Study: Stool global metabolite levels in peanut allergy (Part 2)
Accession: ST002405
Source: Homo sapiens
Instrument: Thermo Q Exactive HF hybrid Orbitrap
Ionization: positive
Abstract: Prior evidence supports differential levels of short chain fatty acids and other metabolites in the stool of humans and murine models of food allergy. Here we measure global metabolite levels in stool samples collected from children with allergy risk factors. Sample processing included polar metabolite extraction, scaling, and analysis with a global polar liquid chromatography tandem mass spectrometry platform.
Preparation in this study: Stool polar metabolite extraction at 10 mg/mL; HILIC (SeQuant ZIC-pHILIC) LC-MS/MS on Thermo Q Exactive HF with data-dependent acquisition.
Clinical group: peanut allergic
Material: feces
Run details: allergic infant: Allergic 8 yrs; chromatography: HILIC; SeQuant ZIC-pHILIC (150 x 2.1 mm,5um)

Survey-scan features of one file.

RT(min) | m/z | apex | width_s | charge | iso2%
3.08 | 246.150 | 1.3e5 | 14 | - | -
3.08 | 218.067 | 1.0e5 | 14 | - | -
3.08 | 207.138 | 1.0e5 | 30 | - | -
3.08 | 503.335 | 9.8e4 | 34 | - | -
3.11 | 264.160 | 5.5e5 | 11 | 1 | -
3.11 | 319.191 | 4.0e5 | 14 | 1 | -
3.11 | 316.213 | 3.2e5 | 11 | - | -
3.11 | 258.150 | 2.5e5 | 21 | 1 | -
3.11 | 295.181 | 2.2e5 | 12 | - | -
3.11 | 326.161 | 1.5e5 | 9 | - | -
3.11 | 507.366 | 1.3e5 | 24 | - | -
3.11 | 337.199 | 9.8e4 | 12 | - | -
3.14 | 258.148 | 3.5e5 | 14 | 1 | -
3.14 | 406.296 | 2.1e5 | 19 | - | -
3.14 | 287.238 | 2.0e5 | 8 | 1 | 53
3.14 | 251.127 | 2.0e5 | 13 | - | -
3.14 | 221.154 | 1.7e5 | 45 | - | -
3.14 | 109.102 | 1.6e5 | 32 | - | -
3.14 | 444.334 | 1.1e5 | 23 | - | -
3.14 | 243.685 | 1.1e5 | 12 | - | -
3.14 | 421.229 | 1.0e5 | 15 | - | -
3.14 | 228.196 | 9.9e4 | 19 | - | -
3.16 | 250.144 | 4.0e5 | 13 | 1 | -
3.16 | 202.123 | 3.6e5 | 16 | - | -
3.16 | 245.185 | 2.7e5 | 14 | - | -
3.16 | 243.128 | 2.6e5 | 11 | - | -
3.16 | 163.112 | 2.1e5 | 11 | - | -
3.16 | 251.129 | 1.8e5 | 13 | - | -
3.16 | 422.243 | 1.4e5 | 10 | - | -
3.16 | 356.281 | 1.2e5 | 31 | - | -
3.16 | 287.196 | 1.2e5 | 14 | - | -
3.16 | 155.107 | 1.1e5 | 25 | - | -
3.16 | 193.123 | 1.0e5 | 17 | - | -
3.19 | 88.022 | 3.0e5 | 14 | - | -
3.19 | 202.123 | 3.0e5 | 14 | - | -
3.19 | 337.235 | 2.0e5 | 22 | 1 | -
3.19 | 319.166 | 1.8e5 | 15 | - | -
3.19 | 332.184 | 1.6e5 | 13 | - | -
3.19 | 512.361 | 1.3e5 | 22 | - | -
3.19 | 287.198 | 1.3e5 | 10 | - | -
3.19 | 130.033 | 1.1e5 | 20 | - | -
3.19 | 468.336 | 1.1e5 | 10 | - | -
3.22 | 589.305 | 6.2e5 | 10 | 1 | -
3.22 | 420.230 | 4.9e5 | 15 | 1 | -
3.22 | 420.226 | 4.8e5 | 14 | 1 | -
3.22 | 178.036 | 4.2e5 | 13 | - | -
3.22 | 229.143 | 4.0e5 | 10 | - | -
3.22 | 443.216 | 3.9e5 | 19 | 1 | -
3.22 | 246.170 | 3.6e5 | 13 | - | -
3.22 | 187.144 | 3.3e5 | 12 | - | -
3.22 | 337.238 | 2.5e5 | 19 | 1 | -
3.22 | 344.256 | 2.3e5 | 17 | - | -
3.22 | 798.586 | 2.1e5 | 10 | 1 | -
3.22 | 332.187 | 2.0e5 | 14 | - | -
3.22 | 413.268 | 2.0e5 | 10 | - | -
3.22 | 88.076 | 2.0e5 | 15 | - | -
3.22 | 291.172 | 1.8e5 | 8 | - | -
3.22 | 241.180 | 1.7e5 | 40 | - | -
3.22 | 220.046 | 1.6e5 | 11 | - | -
3.22 | 211.133 | 1.5e5 | 11 | - | -
3.22 | 203.180 | 1.4e5 | 20 | - | -
3.22 | 479.340 | 1.4e5 | 14 | - | -
3.22 | 523.361 | 1.3e5 | 27 | - | -
3.22 | 353.232 | 1.3e5 | 17 | - | -
3.22 | 295.144 | 1.3e5 | 10 | - | -
3.22 | 519.331 | 1.2e5 | 19 | - | -
3.22 | 313.155 | 1.1e5 | 10 | - | -
3.22 | 249.185 | 1.1e5 | 34 | - | -
3.22 | 226.180 | 1.0e5 | 18 | - | -
3.24 | 589.301 | 5.7e5 | 19 | 1 | -
3.24 | 445.232 | 5.2e5 | 15 | 1 | -
3.24 | 445.235 | 4.9e5 | 9 | 1 | -
3.24 | 441.203 | 4.2e5 | 17 | 1 | -
3.24 | 443.219 | 4.1e5 | 15 | 1 | -
3.24 | 212.129 | 2.8e5 | 12 | - | -
3.24 | 333.262 | 2.5e5 | 15 | - | -
3.24 | 344.253 | 2.4e5 | 17 | - | -
3.24 | 239.164 | 2.3e5 | 47 | - | -
3.24 | 590.304 | 2.3e5 | 13 | - | -
3.24 | 413.264 | 1.8e5 | 15 | - | -
3.24 | 155.071 | 1.8e5 | 58 | - | -
3.24 | 88.076 | 1.6e5 | 17 | - | -
3.24 | 415.221 | 1.6e5 | 6 | - | -
3.24 | 197.117 | 1.6e5 | 12 | - | -
3.24 | 466.356 | 1.5e5 | 15 | - | -
3.24 | 317.213 | 1.5e5 | 15 | - | -
3.24 | 355.249 | 1.5e5 | 12 | - | -
3.24 | 523.366 | 1.4e5 | 15 | - | -
3.24 | 507.372 | 1.4e5 | 13 | - | -
3.24 | 356.278 | 1.3e5 | 26 | - | -
3.24 | 213.104 | 1.3e5 | 12 | - | -
3.24 | 496.308 | 1.2e5 | 16 | - | -
3.24 | 512.356 | 1.2e5 | 15 | - | -
3.24 | 286.166 | 1.2e5 | 10 | - | -
3.24 | 207.160 | 1.1e5 | 19 | - | -
3.24 | 495.335 | 1.1e5 | 30 | - | -
3.24 | 301.155 | 1.1e5 | 17 | - | -
3.24 | 423.272 | 1.1e5 | 29 | - | -
3.24 | 316.153 | 1.1e5 | 15 | - | -
3.24 | 442.316 | 1.0e5 | 17 | - | -
